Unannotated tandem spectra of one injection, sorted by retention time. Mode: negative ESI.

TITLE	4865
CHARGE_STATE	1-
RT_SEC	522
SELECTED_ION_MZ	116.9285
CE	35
{99.9252, 100%}
{116.9279, 57%}

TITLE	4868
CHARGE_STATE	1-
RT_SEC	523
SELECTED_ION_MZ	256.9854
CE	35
{92.9952, 100%}
{140.9961, 8%}
{142.9919, 4%}
{208.9833, 3%}

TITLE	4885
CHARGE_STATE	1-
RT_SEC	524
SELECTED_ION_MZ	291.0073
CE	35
{68.9953, 12%}
{92.9952, 34%}
{100.9330, 20%}
{108.9900, 23%}
{116.9951, 85%}
{154.9918, 14%}
{166.9917, 68%}
{182.9866, 14%}
{186.9979, 100%}
{207.0040, 26%}

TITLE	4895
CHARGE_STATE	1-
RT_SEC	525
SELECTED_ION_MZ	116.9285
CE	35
{99.9252, 100%}
{116.9279, 57%}

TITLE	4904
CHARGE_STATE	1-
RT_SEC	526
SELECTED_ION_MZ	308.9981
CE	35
{59.0134, 57%}
{68.9953, 11%}
{92.9952, 9%}
{112.9849, 7%}
{116.9952, 12%}
{154.9918, 16%}
{167.0858, 36%}
{204.9884, 100%}
{224.9947, 19%}
{241.0862, 29%}

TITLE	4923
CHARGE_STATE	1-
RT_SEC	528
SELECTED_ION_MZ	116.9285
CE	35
{99.9252, 100%}
{116.9279, 60%}

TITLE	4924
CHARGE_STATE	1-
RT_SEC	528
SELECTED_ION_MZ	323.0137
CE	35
{68.9953, 17%}
{92.9953, 27%}
{96.9596, 15%}
{112.9850, 13%}
{116.9952, 13%}
{128.9954, 14%}
{178.9919, 100%}
{198.9980, 77%}
{216.9885, 21%}
{219.0042, 32%}

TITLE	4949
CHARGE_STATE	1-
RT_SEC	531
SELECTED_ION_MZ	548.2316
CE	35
{72.9926, 15%}
{84.9382, 22%}
{96.9596, 16%}
{100.9331, 100%}
{112.9849, 29%}
{116.9278, 27%}
{128.9279, 35%}
{155.9386, 15%}
{156.9227, 46%}
{548.2299, 52%}

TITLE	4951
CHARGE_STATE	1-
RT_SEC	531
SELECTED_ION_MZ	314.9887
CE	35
{59.0134, 4%}
{68.9953, 98%}
{112.9849, 100%}
{116.9951, 4%}
{130.9918, 7%}
{140.9952, 6%}
{178.9919, 5%}
{206.9864, 4%}

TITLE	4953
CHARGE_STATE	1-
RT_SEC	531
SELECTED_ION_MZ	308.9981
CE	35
{68.9953, 8%}
{92.9952, 13%}
{112.9849, 6%}
{116.9952, 10%}
{128.9955, 7%}
{152.9955, 6%}
{154.9918, 19%}
{182.9870, 6%}
{204.9884, 100%}
{224.9945, 19%}

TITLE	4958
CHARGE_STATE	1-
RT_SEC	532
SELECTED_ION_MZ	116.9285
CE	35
{99.9252, 100%}
{116.9279, 60%}

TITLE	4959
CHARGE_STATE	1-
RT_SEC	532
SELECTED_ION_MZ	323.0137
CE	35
{68.9953, 15%}
{92.9952, 19%}
{116.9951, 16%}
{128.9954, 15%}
{166.9918, 16%}
{178.9918, 100%}
{194.9866, 16%}
{198.9979, 73%}
{216.9884, 22%}
{219.0042, 45%}

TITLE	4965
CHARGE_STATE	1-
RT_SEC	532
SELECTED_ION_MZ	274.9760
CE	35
{68.9953, 15%}
{92.9952, 100%}
{108.9901, 4%}
{130.9919, 31%}
{140.9953, 3%}
{142.9918, 3%}
{158.9867, 31%}
{174.9816, 4%}
{274.9749, 5%}

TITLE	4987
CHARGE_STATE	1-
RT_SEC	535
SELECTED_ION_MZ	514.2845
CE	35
{61.9879, 3%}
{68.9953, 4%}
{68.9974, 2%}
{92.9951, 1%}
{94.9946, 2%}
{112.9849, 11%}
{116.9279, 3%}
{124.0068, 4%}
{146.9866, 2%}
{514.2833, 100%}

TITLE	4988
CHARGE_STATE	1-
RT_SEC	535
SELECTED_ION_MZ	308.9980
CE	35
{68.9954, 11%}
{90.9857, 6%}
{92.9954, 14%}
{96.9597, 6%}
{116.9953, 13%}
{152.9961, 7%}
{154.9922, 20%}
{204.9890, 100%}
{224.9953, 19%}
{248.9980, 6%}

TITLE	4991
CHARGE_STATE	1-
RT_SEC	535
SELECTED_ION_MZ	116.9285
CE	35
{99.9252, 100%}
{116.9279, 61%}

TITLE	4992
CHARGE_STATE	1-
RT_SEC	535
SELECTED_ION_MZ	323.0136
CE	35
{68.9953, 14%}
{92.9952, 26%}
{116.9951, 21%}
{128.9953, 14%}
{166.9918, 18%}
{178.9917, 100%}
{198.9980, 86%}
{216.9884, 35%}
{219.0041, 41%}
{282.9800, 15%}

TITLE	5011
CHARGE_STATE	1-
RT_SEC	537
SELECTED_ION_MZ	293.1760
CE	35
{71.0134, 17%}
{92.9953, 4%}
{116.9952, 3%}
{177.0914, 7%}
{192.1147, 7%}
{205.1224, 5%}
{220.1459, 49%}
{221.1537, 100%}
{236.1044, 48%}

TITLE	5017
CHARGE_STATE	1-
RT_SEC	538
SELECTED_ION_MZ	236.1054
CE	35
{44.9977, 10%}
{57.9507, 17%}
{58.9585, 15%}
{101.9404, 100%}
{102.9482, 25%}
{145.9301, 19%}
{148.0522, 7%}
{177.0913, 16%}
{192.1147, 10%}
{236.1044, 11%}

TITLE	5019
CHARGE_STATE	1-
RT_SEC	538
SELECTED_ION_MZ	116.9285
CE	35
{99.9253, 100%}
{116.9279, 58%}

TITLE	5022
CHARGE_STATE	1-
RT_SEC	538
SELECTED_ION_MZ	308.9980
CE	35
{68.9954, 10%}
{80.9647, 30%}
{90.9854, 72%}
{92.9953, 14%}
{116.9951, 15%}
{154.9919, 18%}
{200.9958, 10%}
{204.9884, 100%}
{224.9948, 20%}
{240.9882, 8%}

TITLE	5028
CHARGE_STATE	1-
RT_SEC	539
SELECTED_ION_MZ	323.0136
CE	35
{92.9952, 40%}
{116.9951, 25%}
{128.9954, 16%}
{154.9918, 33%}
{166.9918, 25%}
{178.9917, 100%}
{198.9978, 91%}
{216.9883, 51%}
{219.0039, 41%}
{282.9800, 20%}

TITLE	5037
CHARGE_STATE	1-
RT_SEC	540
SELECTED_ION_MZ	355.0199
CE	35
{68.9953, 17%}
{92.9952, 22%}
{116.9952, 18%}
{140.9953, 18%}
{178.9921, 19%}
{190.9918, 88%}
{210.9978, 100%}
{228.9884, 24%}
{231.0041, 70%}
{251.0105, 21%}

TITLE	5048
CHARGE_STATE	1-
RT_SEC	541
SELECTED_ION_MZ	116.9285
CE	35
{99.9252, 100%}
{116.9279, 59%}

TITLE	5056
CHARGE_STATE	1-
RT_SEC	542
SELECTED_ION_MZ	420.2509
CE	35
{68.9953, 9%}
{92.9952, 6%}
{94.9944, 9%}
{112.9850, 16%}
{216.9887, 5%}
{228.9889, 7%}
{256.9834, 8%}
{266.9852, 5%}
{374.2440, 100%}
{375.2472, 7%}

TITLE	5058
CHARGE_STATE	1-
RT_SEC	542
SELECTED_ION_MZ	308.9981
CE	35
{80.9647, 17%}
{90.9854, 37%}
{99.0082, 10%}
{116.9952, 12%}
{151.0394, 17%}
{152.0836, 76%}
{154.9918, 13%}
{204.9884, 100%}
{209.1537, 40%}
{224.9948, 23%}

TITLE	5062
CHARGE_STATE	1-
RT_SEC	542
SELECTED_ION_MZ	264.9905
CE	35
{68.9953, 69%}
{92.9953, 17%}
{96.9595, 27%}
{112.9850, 36%}
{116.9951, 16%}
{128.9952, 26%}
{178.9916, 46%}
{216.9884, 100%}
{244.9834, 27%}
{264.9893, 43%}

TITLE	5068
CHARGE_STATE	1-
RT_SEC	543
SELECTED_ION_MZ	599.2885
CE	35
{112.9853, 5%}
{122.0608, 22%}
{213.1029, 15%}
{238.1108, 5%}
{241.1343, 18%}
{253.1342, 63%}
{285.1239, 100%}
{301.1555, 13%}
{432.2293, 5%}
{599.2870, 6%}

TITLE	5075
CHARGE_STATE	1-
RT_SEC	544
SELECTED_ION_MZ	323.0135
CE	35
{92.9952, 46%}
{116.9951, 45%}
{146.9604, 17%}
{166.9917, 38%}
{178.9918, 100%}
{198.9979, 73%}
{214.9921, 17%}
{216.9883, 63%}
{219.0042, 37%}
{282.9801, 24%}

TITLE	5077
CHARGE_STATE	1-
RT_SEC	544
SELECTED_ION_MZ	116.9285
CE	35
{99.9252, 100%}
{116.9279, 61%}

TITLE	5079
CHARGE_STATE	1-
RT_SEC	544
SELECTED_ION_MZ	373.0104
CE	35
{92.9953, 28%}
{112.9850, 23%}
{116.9952, 19%}
{128.9959, 19%}
{178.9919, 33%}
{216.9886, 25%}
{228.9885, 100%}
{248.9949, 56%}
{264.9890, 18%}
{269.0007, 18%}

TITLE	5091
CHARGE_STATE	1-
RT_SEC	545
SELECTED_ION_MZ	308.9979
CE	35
{68.9952, 8%}
{92.9952, 11%}
{99.0081, 9%}
{116.9952, 9%}
{152.0835, 11%}
{154.9919, 12%}
{204.9884, 100%}
{209.1539, 7%}
{224.9947, 17%}
{240.9884, 9%}

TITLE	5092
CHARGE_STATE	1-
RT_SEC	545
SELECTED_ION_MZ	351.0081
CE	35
{92.9952, 30%}
{116.9951, 33%}
{140.9951, 47%}
{166.9917, 37%}
{178.9918, 100%}
{206.9866, 69%}
{216.9883, 50%}
{226.9928, 71%}
{244.9832, 31%}
{246.9988, 36%}

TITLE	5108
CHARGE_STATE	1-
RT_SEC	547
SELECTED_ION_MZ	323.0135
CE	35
{92.9952, 60%}
{116.9951, 86%}
{146.9605, 23%}
{166.9918, 29%}
{178.9918, 100%}
{198.9980, 65%}
{214.9919, 22%}
{216.9883, 84%}
{219.0041, 32%}
{282.9801, 36%}

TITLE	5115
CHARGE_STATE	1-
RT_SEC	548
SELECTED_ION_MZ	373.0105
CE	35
{68.9953, 17%}
{92.9952, 19%}
{112.9849, 17%}
{116.9952, 16%}
{178.9918, 27%}
{216.9885, 20%}
{228.9885, 100%}
{244.9836, 17%}
{248.9947, 65%}
{269.0007, 28%}

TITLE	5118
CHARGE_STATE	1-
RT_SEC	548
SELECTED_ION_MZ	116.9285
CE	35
{99.9252, 100%}
{116.9279, 60%}

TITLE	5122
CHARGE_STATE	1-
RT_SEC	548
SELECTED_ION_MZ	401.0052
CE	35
{112.9850, 84%}
{178.9919, 53%}
{190.9919, 61%}
{217.0073, 78%}
{228.9884, 100%}
{237.0135, 80%}
{252.9888, 90%}
{256.9832, 81%}
{266.9848, 73%}
{276.9893, 67%}

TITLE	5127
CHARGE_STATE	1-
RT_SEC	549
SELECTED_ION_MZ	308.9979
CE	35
{68.9953, 9%}
{92.9952, 13%}
{96.9595, 8%}
{116.9951, 11%}
{154.9919, 18%}
{204.9884, 100%}
{224.9947, 25%}
{228.9896, 7%}
{240.9889, 11%}
{268.9837, 8%}

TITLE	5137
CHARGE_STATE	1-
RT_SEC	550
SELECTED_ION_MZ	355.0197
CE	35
{108.9900, 20%}
{154.9918, 37%}
{190.9917, 67%}
{204.9886, 21%}
{210.9977, 100%}
{228.9885, 48%}
{231.0041, 76%}
{251.0103, 21%}
{266.9851, 44%}
{294.9805, 21%}

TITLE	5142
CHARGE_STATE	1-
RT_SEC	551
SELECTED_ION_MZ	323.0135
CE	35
{78.9586, 100%}
{92.9952, 37%}
{96.9691, 56%}
{154.9918, 20%}
{166.9918, 23%}
{178.9918, 77%}
{192.9885, 18%}
{198.9979, 62%}
{216.9884, 37%}
{219.0042, 37%}

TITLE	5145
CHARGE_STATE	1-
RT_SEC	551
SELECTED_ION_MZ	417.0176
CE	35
{92.9953, 75%}
{112.9849, 77%}
{170.9869, 85%}
{202.9922, 64%}
{240.9885, 93%}
{252.9884, 100%}
{268.9835, 85%}
{272.9946, 92%}
{288.9895, 66%}
{373.2371, 60%}

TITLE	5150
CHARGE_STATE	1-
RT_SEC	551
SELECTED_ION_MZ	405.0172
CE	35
{68.9953, 25%}
{92.9952, 24%}
{112.9850, 23%}
{170.9865, 20%}
{228.9886, 21%}
{240.9886, 100%}
{260.9946, 59%}
{281.0008, 43%}
{304.9844, 23%}
{324.9902, 20%}

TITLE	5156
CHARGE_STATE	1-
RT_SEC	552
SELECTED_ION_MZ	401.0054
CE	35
{112.9851, 56%}
{216.9886, 64%}
{217.0073, 69%}
{228.9887, 100%}
{237.0135, 74%}
{252.9883, 80%}
{256.9831, 92%}
{257.0196, 50%}
{276.9893, 51%}
{280.9827, 53%}

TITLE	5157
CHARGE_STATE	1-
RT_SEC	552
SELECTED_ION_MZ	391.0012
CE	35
{68.9953, 55%}
{92.9952, 60%}
{112.9849, 71%}
{116.9953, 56%}
{128.9961, 67%}
{144.9910, 54%}
{146.9868, 55%}
{182.9866, 68%}
{216.9885, 82%}
{266.9853, 100%}

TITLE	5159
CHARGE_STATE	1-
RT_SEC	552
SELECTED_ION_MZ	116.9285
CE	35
{99.9252, 100%}
{116.9279, 60%}

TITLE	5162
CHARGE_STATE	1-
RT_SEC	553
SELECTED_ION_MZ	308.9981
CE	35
{68.9953, 9%}
{92.9952, 13%}
{96.9597, 9%}
{116.9952, 12%}
{154.9918, 11%}
{200.9964, 11%}
{204.9885, 100%}
{224.9946, 23%}
{240.9885, 10%}
{268.9845, 7%}

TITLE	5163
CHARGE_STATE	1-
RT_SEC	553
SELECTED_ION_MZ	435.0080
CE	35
{68.9953, 34%}
{92.9952, 37%}
{112.9850, 61%}
{152.9953, 100%}
{170.9867, 45%}
{222.9981, 32%}
{240.9886, 50%}
{250.9925, 33%}
{268.9832, 46%}
{290.9854, 42%}

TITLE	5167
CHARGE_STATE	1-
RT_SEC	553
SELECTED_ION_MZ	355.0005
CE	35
{92.9953, 18%}
{116.9953, 19%}
{154.9921, 21%}
{178.9922, 18%}
{190.9922, 67%}
{210.9984, 100%}
{228.9890, 42%}
{231.0047, 67%}
{266.9858, 41%}
{294.9810, 24%}

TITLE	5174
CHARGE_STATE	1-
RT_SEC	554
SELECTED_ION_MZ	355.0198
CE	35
{92.9952, 25%}
{116.9951, 20%}
{154.9918, 17%}
{190.9918, 77%}
{210.9978, 100%}
{228.9885, 47%}
{231.0041, 70%}
{251.0103, 20%}
{266.9851, 33%}
{314.9859, 19%}

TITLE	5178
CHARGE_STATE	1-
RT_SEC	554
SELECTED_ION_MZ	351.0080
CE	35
{92.9953, 30%}
{116.9951, 37%}
{140.9951, 48%}
{166.9917, 37%}
{178.9917, 100%}
{198.9980, 37%}
{206.9864, 65%}
{216.9883, 50%}
{226.9929, 90%}
{246.9989, 51%}

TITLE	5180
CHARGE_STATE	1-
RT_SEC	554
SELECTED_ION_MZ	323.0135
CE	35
{78.9586, 100%}
{82.9605, 16%}
{92.9952, 43%}
{96.9691, 38%}
{116.9952, 17%}
{174.9554, 16%}
{178.9918, 52%}
{198.9980, 32%}
{216.9884, 31%}
{219.0042, 28%}

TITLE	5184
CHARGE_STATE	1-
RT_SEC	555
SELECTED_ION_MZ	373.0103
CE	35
{68.9954, 15%}
{108.9903, 14%}
{116.9954, 14%}
{178.9922, 20%}
{216.9890, 22%}
{228.9890, 100%}
{248.9953, 61%}
{264.9893, 15%}
{266.9858, 21%}
{269.0016, 25%}

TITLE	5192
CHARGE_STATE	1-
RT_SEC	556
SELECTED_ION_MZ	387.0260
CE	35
{112.9849, 15%}
{136.8939, 22%}
{166.9920, 16%}
{202.9918, 50%}
{216.9884, 30%}
{222.9978, 100%}
{240.9886, 26%}
{243.0041, 67%}
{263.0102, 36%}
{306.9801, 26%}

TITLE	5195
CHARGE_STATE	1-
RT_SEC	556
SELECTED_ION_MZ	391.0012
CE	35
{68.9953, 49%}
{92.9953, 65%}
{112.9850, 68%}
{154.9918, 45%}
{170.9869, 51%}
{174.9552, 46%}
{178.9920, 53%}
{182.9868, 49%}
{216.9883, 97%}
{266.9853, 100%}

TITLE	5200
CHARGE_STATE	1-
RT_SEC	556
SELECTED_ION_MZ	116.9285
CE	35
{99.9252, 100%}
{116.9279, 57%}

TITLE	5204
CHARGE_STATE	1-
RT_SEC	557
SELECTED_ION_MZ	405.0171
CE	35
{68.9953, 22%}
{92.9952, 19%}
{112.9850, 22%}
{228.9887, 15%}
{238.9928, 17%}
{240.9885, 100%}
{260.9946, 59%}
{276.9883, 15%}
{281.0008, 35%}
{324.9904, 17%}

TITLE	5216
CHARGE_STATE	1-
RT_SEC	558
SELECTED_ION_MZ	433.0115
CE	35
{78.9585, 32%}
{92.9952, 27%}
{112.9849, 33%}
{152.9952, 100%}
{229.0075, 34%}
{240.9886, 43%}
{249.0135, 32%}
{256.9831, 28%}
{268.9831, 37%}
{288.9895, 39%}

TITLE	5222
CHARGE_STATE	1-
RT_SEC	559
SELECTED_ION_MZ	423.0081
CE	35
{68.9953, 18%}
{92.9952, 14%}
{112.9849, 15%}
{135.0446, 15%}
{165.0550, 100%}
{170.9866, 14%}
{256.9831, 15%}
{274.9930, 15%}
{278.9851, 31%}
{298.9918, 14%}

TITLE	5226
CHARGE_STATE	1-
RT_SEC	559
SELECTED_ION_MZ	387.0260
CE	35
{136.8938, 17%}
{202.9916, 45%}
{216.9884, 29%}
{222.9978, 100%}
{238.9924, 16%}
{240.9886, 21%}
{243.0041, 61%}
{263.0102, 36%}
{286.9936, 16%}
{306.9803, 21%}

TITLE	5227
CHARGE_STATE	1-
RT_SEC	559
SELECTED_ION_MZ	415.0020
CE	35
{68.9954, 36%}
{178.9919, 44%}
{202.9918, 47%}
{222.9981, 65%}
{230.9868, 39%}
{240.9883, 70%}
{250.9926, 100%}
{268.9832, 40%}
{270.9984, 80%}
{306.9802, 36%}

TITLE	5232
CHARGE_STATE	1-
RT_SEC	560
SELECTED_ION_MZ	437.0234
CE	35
{68.9953, 46%}
{112.9849, 49%}
{152.9956, 40%}
{216.9887, 34%}
{252.9885, 88%}
{266.9852, 35%}
{272.9946, 100%}
{288.9891, 32%}
{290.9855, 42%}
{293.0011, 54%}

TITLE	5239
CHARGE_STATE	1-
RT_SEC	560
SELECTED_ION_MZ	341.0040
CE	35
{92.9953, 31%}
{102.9331, 13%}
{166.9921, 14%}
{204.9892, 11%}
{216.9889, 100%}
{236.9955, 45%}
{252.9895, 14%}
{254.9860, 19%}
{280.9842, 10%}
{300.9908, 9%}

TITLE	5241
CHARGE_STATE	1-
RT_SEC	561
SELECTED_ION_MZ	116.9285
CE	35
{99.9252, 100%}
{116.9279, 59%}

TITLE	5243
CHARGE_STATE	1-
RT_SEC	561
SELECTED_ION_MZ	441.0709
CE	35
{102.9330, 17%}
{107.0497, 100%}
{165.0550, 55%}
{170.9702, 20%}
{192.9798, 64%}
{192.9908, 58%}
{213.0058, 18%}
{213.0171, 19%}
{293.0682, 14%}
{321.0632, 78%}

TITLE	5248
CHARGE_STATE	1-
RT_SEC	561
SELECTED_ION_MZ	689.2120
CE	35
{78.9586, 7%}
{106.0418, 9%}
{107.0497, 14%}
{135.0445, 15%}
{165.0549, 100%}
{192.9796, 16%}
{192.9908, 14%}
{213.0171, 8%}
{321.0632, 56%}
{643.2047, 11%}

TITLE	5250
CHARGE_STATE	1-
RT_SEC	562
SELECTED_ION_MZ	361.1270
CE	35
{106.0418, 10%}
{127.0758, 4%}
{165.0549, 100%}

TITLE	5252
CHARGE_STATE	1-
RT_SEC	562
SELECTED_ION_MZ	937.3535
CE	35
{106.0418, 12%}
{165.0550, 100%}
{937.3513, 7%}

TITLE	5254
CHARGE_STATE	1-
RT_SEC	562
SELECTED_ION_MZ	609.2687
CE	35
{106.0418, 7%}
{112.9850, 6%}
{116.9279, 4%}
{127.0758, 4%}
{165.0549, 100%}

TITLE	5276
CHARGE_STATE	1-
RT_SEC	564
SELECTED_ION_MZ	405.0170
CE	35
{68.9954, 17%}
{112.9850, 17%}
{116.9279, 15%}
{240.9885, 100%}
{260.9945, 81%}
{276.9884, 16%}
{278.9851, 31%}
{281.0007, 47%}
{304.9834, 18%}
{324.9898, 15%}

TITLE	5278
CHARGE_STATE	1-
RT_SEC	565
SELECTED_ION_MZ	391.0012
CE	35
{92.9952, 40%}
{108.9901, 25%}
{116.9953, 27%}
{174.9552, 42%}
{216.9884, 69%}
{244.9833, 28%}
{264.9887, 32%}
{266.9849, 100%}
{286.9914, 33%}
{330.9807, 28%}

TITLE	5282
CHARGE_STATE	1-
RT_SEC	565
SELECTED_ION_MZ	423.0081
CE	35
{92.9953, 37%}
{112.9850, 37%}
{165.0549, 32%}
{170.9868, 41%}
{228.9885, 33%}
{266.9853, 32%}
{278.9851, 100%}
{298.9916, 57%}
{314.9855, 42%}
{342.9802, 32%}

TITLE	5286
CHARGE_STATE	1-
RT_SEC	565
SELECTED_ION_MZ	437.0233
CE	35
{112.9850, 47%}
{146.9870, 29%}
{152.9956, 32%}
{216.9888, 30%}
{240.9888, 35%}
{252.9885, 91%}
{272.9946, 100%}
{290.9851, 65%}
{293.0012, 54%}
{316.9841, 30%}

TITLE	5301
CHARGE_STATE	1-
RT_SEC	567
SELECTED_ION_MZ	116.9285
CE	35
{99.9252, 100%}
{116.9279, 58%}

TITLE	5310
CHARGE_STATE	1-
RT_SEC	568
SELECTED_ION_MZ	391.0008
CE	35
{92.9953, 38%}
{146.9606, 27%}
{170.9868, 26%}
{174.9553, 38%}
{216.9884, 65%}
{264.9887, 29%}
{266.9851, 100%}
{286.9914, 29%}
{302.9854, 30%}
{330.9805, 27%}

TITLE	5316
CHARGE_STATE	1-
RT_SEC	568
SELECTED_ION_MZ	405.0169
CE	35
{92.9951, 13%}
{146.9867, 12%}
{228.9884, 13%}
{240.9884, 100%}
{260.9943, 65%}
{266.9852, 13%}
{278.9849, 22%}
{281.0006, 45%}
{304.9833, 16%}
{324.9890, 17%}

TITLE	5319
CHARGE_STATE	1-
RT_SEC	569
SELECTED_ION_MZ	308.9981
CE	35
{57.0342, 11%}
{92.9951, 11%}
{116.9954, 10%}
{154.9921, 12%}
{204.9885, 100%}
{224.9949, 26%}
{240.9890, 9%}
{247.2058, 27%}
{265.2163, 8%}
{291.1955, 26%}

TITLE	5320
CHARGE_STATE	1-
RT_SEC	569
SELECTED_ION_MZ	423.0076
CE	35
{68.9953, 30%}
{92.9952, 40%}
{108.9900, 32%}
{112.9851, 30%}
{130.9918, 30%}
{174.8632, 35%}
{266.9856, 30%}
{278.9850, 100%}
{298.9918, 45%}
{314.9854, 32%}

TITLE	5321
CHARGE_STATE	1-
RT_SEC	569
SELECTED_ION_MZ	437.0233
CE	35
{112.9851, 41%}
{152.9957, 30%}
{170.9867, 28%}
{216.9887, 40%}
{252.9885, 85%}
{272.9945, 100%}
{290.9854, 52%}
{293.0012, 60%}
{313.0078, 32%}
{391.2843, 68%}

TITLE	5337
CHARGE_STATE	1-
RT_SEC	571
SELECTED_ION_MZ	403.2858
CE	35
{59.0134, 18%}
{92.9952, 20%}
{128.9964, 15%}
{146.9869, 16%}
{218.9865, 16%}
{252.1355, 32%}
{258.9990, 19%}
{278.9850, 26%}
{298.9922, 17%}
{403.2843, 100%}

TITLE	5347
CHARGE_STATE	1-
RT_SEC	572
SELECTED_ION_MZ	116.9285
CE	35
{99.9252, 100%}
{116.9279, 62%}

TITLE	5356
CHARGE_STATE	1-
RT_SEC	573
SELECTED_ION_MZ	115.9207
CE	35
{83.9303, 4%}
{99.9252, 100%}
{115.9201, 54%}

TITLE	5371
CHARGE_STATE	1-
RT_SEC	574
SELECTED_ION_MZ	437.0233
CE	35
{112.9850, 28%}
{146.9870, 22%}
{216.9887, 23%}
{252.9887, 77%}
{266.9853, 22%}
{272.9947, 100%}
{288.9881, 22%}
{290.9855, 49%}
{293.0014, 48%}
{356.9760, 28%}

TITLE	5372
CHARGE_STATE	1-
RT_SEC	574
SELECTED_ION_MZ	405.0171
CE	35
{92.9953, 10%}
{228.9890, 10%}
{238.9924, 10%}
{240.9884, 100%}
{260.9946, 71%}
{276.9887, 15%}
{278.9854, 17%}
{281.0008, 45%}
{304.9840, 12%}
{324.9893, 13%}

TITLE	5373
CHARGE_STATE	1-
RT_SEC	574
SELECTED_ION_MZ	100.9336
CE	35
{41.0029, 3%}
{57.0342, 3%}
{83.9304, 71%}
{96.9959, 3%}
{100.9331, 100%}

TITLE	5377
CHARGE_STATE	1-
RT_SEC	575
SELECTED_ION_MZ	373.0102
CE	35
{68.9953, 8%}
{83.9304, 17%}
{92.9953, 8%}
{178.9923, 14%}
{216.9890, 15%}
{228.9889, 100%}
{248.9951, 65%}
{264.9890, 10%}
{266.9857, 15%}
{269.0014, 23%}

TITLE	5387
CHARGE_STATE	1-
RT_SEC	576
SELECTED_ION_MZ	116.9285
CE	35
{99.9252, 100%}
{116.9279, 58%}

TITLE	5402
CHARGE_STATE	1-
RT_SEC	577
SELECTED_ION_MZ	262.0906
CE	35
{75.9362, 6%}
{83.9306, 6%}
{91.9309, 17%}
{93.9466, 18%}
{103.9309, 83%}
{104.9285, 35%}
{119.9259, 14%}
{147.9206, 49%}
{149.9362, 9%}
{262.0900, 100%}

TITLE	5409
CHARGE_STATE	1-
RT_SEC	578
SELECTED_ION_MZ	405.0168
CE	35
{68.9953, 10%}
{112.9851, 10%}
{190.9925, 10%}
{240.9890, 100%}
{260.9951, 73%}
{276.9887, 10%}
{278.9859, 12%}
{281.0013, 44%}
{304.9850, 13%}
{324.9904, 12%}

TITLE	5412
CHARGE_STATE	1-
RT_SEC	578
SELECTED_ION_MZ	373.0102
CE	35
{83.9305, 16%}
{92.9954, 9%}
{178.9921, 15%}
{198.9983, 7%}
{228.9890, 100%}
{248.9953, 60%}
{264.9895, 9%}
{266.9860, 13%}
{269.0016, 26%}
{312.9907, 8%}

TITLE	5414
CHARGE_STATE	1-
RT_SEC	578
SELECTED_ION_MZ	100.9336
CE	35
{41.0029, 3%}
{57.0342, 4%}
{83.9304, 68%}
{84.8827, 2%}
{100.9331, 100%}

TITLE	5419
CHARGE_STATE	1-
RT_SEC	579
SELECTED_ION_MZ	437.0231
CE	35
{112.9849, 20%}
{152.9954, 19%}
{240.9882, 19%}
{252.9883, 81%}
{266.9850, 22%}
{272.9944, 100%}
{288.9892, 20%}
{290.9854, 31%}
{293.0011, 49%}
{336.9898, 19%}

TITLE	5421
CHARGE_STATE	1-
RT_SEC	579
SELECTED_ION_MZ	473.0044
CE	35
{96.9595, 100%}
{97.9589, 3%}
{98.9553, 21%}
{98.9637, 4%}
{112.9849, 4%}
{170.9866, 4%}
{228.9892, 3%}
{328.9818, 3%}

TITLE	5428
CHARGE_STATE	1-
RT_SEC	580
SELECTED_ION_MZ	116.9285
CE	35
{99.9252, 100%}
{116.9279, 58%}

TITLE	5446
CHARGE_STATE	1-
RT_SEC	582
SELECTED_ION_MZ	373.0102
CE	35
{83.9305, 21%}
{84.9307, 8%}
{92.9954, 7%}
{178.9922, 14%}
{216.9890, 11%}
{228.9890, 100%}
{248.9953, 64%}
{266.9865, 8%}
{269.0015, 20%}
{292.9842, 8%}

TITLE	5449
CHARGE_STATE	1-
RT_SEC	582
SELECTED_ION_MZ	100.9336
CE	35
{57.0341, 10%}
{83.9304, 67%}
{100.9330, 100%}

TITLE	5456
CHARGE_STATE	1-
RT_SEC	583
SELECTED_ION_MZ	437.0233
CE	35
{112.9851, 20%}
{152.9956, 20%}
{216.9884, 24%}
{240.9889, 16%}
{252.9885, 99%}
{266.9849, 21%}
{272.9945, 100%}
{290.9847, 24%}
{293.0011, 56%}
{313.0071, 22%}

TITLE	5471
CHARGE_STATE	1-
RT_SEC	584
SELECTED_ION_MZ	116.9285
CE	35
{99.9252, 100%}
{116.9279, 54%}

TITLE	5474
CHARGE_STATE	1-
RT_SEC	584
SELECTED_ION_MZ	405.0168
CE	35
{68.9954, 8%}
{92.9954, 9%}
{240.9890, 100%}
{256.9841, 9%}
{260.9952, 77%}
{276.9891, 12%}
{278.9863, 9%}
{281.0014, 39%}
{301.0080, 9%}
{324.9907, 9%}

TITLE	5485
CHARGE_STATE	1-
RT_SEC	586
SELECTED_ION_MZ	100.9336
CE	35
{41.0029, 3%}
{57.0341, 7%}
{83.9304, 72%}
{100.9331, 100%}

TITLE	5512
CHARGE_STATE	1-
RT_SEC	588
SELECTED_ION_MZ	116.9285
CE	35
{99.9252, 100%}
{116.9279, 56%}

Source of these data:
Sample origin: Homo sapiens
Mass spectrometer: Thermo Orbitrap Fusion Lumos Tribrid
Preparation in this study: Bone marrow serum, untargeted LC-MS on Orbitrap Fusion Lumos, HILIC and reversed-phase columns, positive and negative ionisation.
Study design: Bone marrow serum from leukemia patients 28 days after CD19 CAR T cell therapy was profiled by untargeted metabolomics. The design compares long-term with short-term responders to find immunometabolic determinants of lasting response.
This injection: method: reversed-phase negative; material: bone marrow serum; clinical group: leukemia, long-term responder to CD19 CAR T therapy; time: day 28 after CAR T infusion; treatment: CD19 CAR T cell therapy
Title: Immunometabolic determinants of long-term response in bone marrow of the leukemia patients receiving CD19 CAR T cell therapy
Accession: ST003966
